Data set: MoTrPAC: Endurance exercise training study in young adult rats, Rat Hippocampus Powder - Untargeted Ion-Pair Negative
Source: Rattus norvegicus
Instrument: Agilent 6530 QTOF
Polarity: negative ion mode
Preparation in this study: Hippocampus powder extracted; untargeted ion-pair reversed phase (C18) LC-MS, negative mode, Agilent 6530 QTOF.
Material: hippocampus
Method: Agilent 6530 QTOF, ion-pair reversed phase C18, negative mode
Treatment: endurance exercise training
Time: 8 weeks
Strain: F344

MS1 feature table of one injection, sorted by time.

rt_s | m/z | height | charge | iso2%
462 | 779.184 | 1.8e3 | 1 | -
462 | 685.153 | 1.4e3 | - | -
462 | 742.068 | 1.4e3 | - | -
462 | 629.052 | 1.3e3 | - | -
462 | 748.085 | 1.3e3 | - | -
462 | 609.016 | 1.3e3 | - | -
462 | 676.073 | 1.3e3 | - | -
462 | 801.168 | 1.3e3 | - | -
462 | 673.019 | 1.2e3 | - | -
462 | 580.054 | 1.2e3 | - | -
462 | 704.994 | 1.1e3 | - | -
462 | 780.064 | 1.1e3 | - | -
462 | 586.060 | 1.1e3 | - | -
462 | 698.058 | 1.1e3 | - | -
462 | 565.007 | 1.0e3 | - | -
462 | 629.001 | 1.0e3 | - | -
463 | 585.044 | 3.9e3 | 1 | -
463 | 986.132 | 2.7e3 | - | -
463 | 438.993 | 2.6e3 | - | -
463 | 607.026 | 2.5e3 | - | -
463 | 303.033 | 2.5e3 | - | -
463 | 602.999 | 2.4e3 | - | -
463 | 527.013 | 2.2e3 | - | -
463 | 511.228 | 1.3e3 | - | -
463 | 704.065 | 1.3e3 | - | -
463 | 1008.112 | 1.0e3 | - | -
463 | 859.031 | 1.0e3 | - | -
463 | 958.086 | 1.0e3 | - | -
464 | 541.034 | 4.3e3 | - | -
464 | 489.038 | 2.4e3 | - | -
464 | 445.010 | 2.4e3 | - | -
464 | 496.190 | 1.8e3 | - | -
464 | 867.052 | 1.7e3 | - | -
464 | 942.123 | 1.5e3 | 1 | 37
464 | 622.993 | 1.4e3 | - | -
464 | 889.040 | 1.3e3 | 1 | -
465 | 363.008 | 2.9e3 | - | -
465 | 570.078 | 2.3e3 | - | -
465 | 563.059 | 1.9e3 | - | -
465 | 823.043 | 1.9e3 | - | -
465 | 801.060 | 1.8e3 | 1 | -
465 | 639.000 | 1.3e3 | - | -
465 | 660.995 | 1.2e3 | - | -
466 | 563.013 | 2.2e3 | - | -
466 | 520.996 | 1.9e3 | - | -
466 | 920.138 | 1.6e3 | - | -
466 | 570.955 | 1.5e3 | - | -
466 | 1015.028 | 1.4e3 | - | -
467 | 451.002 | 3.8e3 | - | -
467 | 168.991 | 3.3e3 | - | -
467 | 621.000 | 2.2e3 | - | -
467 | 642.981 | 1.7e3 | - | -
467 | 733.013 | 1.5e3 | - | -
467 | 830.105 | 1.4e3 | - | -
467 | 924.992 | 1.3e3 | - | -
467 | 681.022 | 1.1e3 | - | -
467 | 852.091 | 1.1e3 | - | -
467 | 472.985 | 1.0e3 | - | -
468 | 96.970 | 2.0e3 | - | -
468 | 512.966 | 1.0e3 | - | -
468 | 467.055 | 1.0e3 | - | -
469 | 338.988 | 1.6e3 | - | -
469 | 360.971 | 1.2e3 | - | -
470 | 268.917 | 3.2e3 | - | -
470 | 552.954 | 1.4e3 | - | -
470 | 690.026 | 1.1e3 | - | -
471 | 702.134 | 2.8e3 | - | -
471 | 775.037 | 2.7e3 | - | -
471 | 797.020 | 2.2e3 | - | -
471 | 887.050 | 1.2e3 | - | -
471 | 627.020 | 1.1e3 | - | -
472 | 511.038 | 3.2e3 | - | -
472 | 449.058 | 2.8e3 | - | -
472 | 706.991 | 2.7e3 | - | -
472 | 685.009 | 2.4e3 | - | -
472 | 627.066 | 2.1e3 | - | -
472 | 599.987 | 2.1e3 | - | -
472 | 1121.054 | 1.9e3 | - | -
472 | 1143.040 | 1.8e3 | - | -
472 | 1053.007 | 1.7e3 | - | -
472 | 959.003 | 1.6e3 | - | -
472 | 967.019 | 1.6e3 | - | -
472 | 536.990 | 1.5e3 | - | -
472 | 876.990 | 1.4e3 | - | -
472 | 1091.055 | 1.3e3 | - | -
472 | 178.884 | 1.1e3 | - | -
472 | 1137.015 | 9.9e2 | - | -
473 | 951.059 | 4.0e3 | 1 | -
473 | 691.028 | 3.9e3 | 1 | -
473 | 1185.060 | 3.8e3 | 1 | 26
473 | 1163.080 | 3.6e3 | 1 | -
473 | 1009.049 | 3.2e3 | - | -
473 | 767.022 | 2.7e3 | - | -
473 | 1031.027 | 2.4e3 | - | -
473 | 553.047 | 2.1e3 | - | -
473 | 429.989 | 2.0e3 | - | -
473 | 1100.049 | 2.0e3 | - | -
473 | 789.004 | 2.0e3 | - | -
473 | 524.981 | 1.8e3 | - | -
473 | 423.969 | 1.8e3 | - | -
473 | 946.009 | 1.6e3 | 1 | -
473 | 1037.044 | 1.5e3 | - | -
473 | 855.008 | 1.3e3 | - | -
473 | 481.016 | 1.3e3 | - | -
473 | 612.986 | 1.3e3 | - | -
473 | 1099.073 | 1.3e3 | - | -
473 | 713.009 | 1.2e3 | - | -
473 | 907.093 | 1.2e3 | - | -
473 | 703.006 | 1.2e3 | - | -
473 | 1094.026 | 1.1e3 | - | -
473 | 471.040 | 9.9e2 | - | -
474 | 422.954 | 4.2e3 | - | -
474 | 420.999 | 3.8e3 | - | -
474 | 754.024 | 3.8e3 | 1 | -
474 | 502.999 | 2.5e3 | - | -
474 | 405.031 | 2.0e3 | - | -
474 | 1113.039 | 1.7e3 | - | -
474 | 745.032 | 1.5e3 | - | -
474 | 700.156 | 1.4e3 | - | -
474 | 442.981 | 1.3e3 | - | -
474 | 748.006 | 1.3e3 | - | -
474 | 438.974 | 1.2e3 | - | -
474 | 1135.017 | 1.1e3 | - | -
474 | 1115.034 | 1.1e3 | - | -
475 | 427.013 | 1.9e3 | - | -
476 | 983.994 | 2.4e3 | - | -
476 | 509.016 | 2.3e3 | - | -
476 | 492.984 | 1.7e3 | - | -
478 | 1032.029 | 2.9e3 | - | -
478 | 1054.014 | 1.4e3 | - | -
479 | 1071.051 | 2.9e3 | - | -
479 | 422.925 | 2.1e3 | - | -
479 | 1010.051 | 1.9e3 | 1 | -
479 | 801.989 | 1.6e3 | - | -
479 | 992.040 | 1.3e3 | - | -
479 | 795.976 | 1.1e3 | - | -
480 | 1049.071 | 3.7e3 | 1 | -
480 | 622.037 | 3.4e3 | 1 | -
480 | 1087.024 | 2.2e3 | - | -
480 | 1124.011 | 2.0e3 | - | -
480 | 738.998 | 1.6e3 | - | -
480 | 577.018 | 1.0e3 | - | -
480 | 553.994 | 9.8e2 | - | -
481 | 431.987 | 2.9e3 | - | -
481 | 348.061 | 2.8e3 | - | -
481 | 446.935 | 2.3e3 | - | -
481 | 1076.566 | 2.1e3 | 1 | -
481 | 268.897 | 2.0e3 | - | -
481 | 917.016 | 1.8e3 | - | -
481 | 410.007 | 1.7e3 | - | -
481 | 444.983 | 1.6e3 | - | -
481 | 1106.047 | 1.3e3 | - | -
482 | 1065.042 | 4.3e3 | - | -
482 | 532.011 | 3.6e3 | 1 | -
482 | 1073.584 | 2.9e3 | - | -
482 | 384.006 | 2.3e3 | - | -
482 | 1081.590 | 2.1e3 | - | -
482 | 810.983 | 2.1e3 | - | -
482 | 902.554 | 2.0e3 | 2 | -
482 | 782.063 | 2.0e3 | - | -
482 | 902.006 | 1.6e3 | - | -
482 | 797.074 | 1.5e3 | - | -
482 | 913.545 | 1.5e3 | 2 | -
482 | 1087.554 | 1.4e3 | - | -
482 | 1099.570 | 1.4e3 | - | -
482 | 1058.575 | 1.3e3 | - | -
482 | 765.965 | 1.2e3 | - | -
482 | 911.047 | 1.1e3 | - | -
482 | 450.995 | 1.1e3 | - | -
482 | 1069.057 | 1.0e3 | 1 | -
482 | 1193.030 | 1.0e3 | - | -
483 | 754.008 | 3.3e3 | 1 | -
483 | 1084.070 | 2.9e3 | 2 | -
483 | 697.085 | 2.7e3 | - | -
483 | 910.058 | 2.5e3 | - | -
483 | 1091.574 | 2.4e3 | 2 | -
483 | 1065.577 | 2.3e3 | - | -
483 | 459.990 | 2.0e3 | - | -
483 | 466.002 | 2.0e3 | - | -
483 | 899.070 | 1.9e3 | - | -
483 | 1126.033 | 1.9e3 | - | -
483 | 1148.018 | 1.9e3 | - | -
483 | 541.984 | 1.4e3 | - | -
483 | 851.980 | 1.3e3 | - | -
483 | 921.050 | 1.2e3 | - | -
484 | 769.019 | 3.4e3 | 1 | -
484 | 1095.561 | 1.7e3 | - | -
484 | 825.992 | 1.7e3 | - | -
484 | 847.974 | 1.6e3 | - | -
484 | 461.945 | 1.5e3 | - | -
484 | 1140.024 | 1.5e3 | - | -
484 | 866.987 | 1.5e3 | - | -
484 | 981.953 | 1.4e3 | - | -
484 | 1106.536 | 1.2e3 | - | -
484 | 1128.997 | 1.1e3 | - | -
484 | 809.965 | 1.1e3 | - | -
484 | 1103.560 | 1.0e3 | - | -
486 | 833.013 | 2.0e3 | - | -
487 | 817.057 | 4.5e3 | - | -
487 | 811.040 | 1.7e3 | - | -
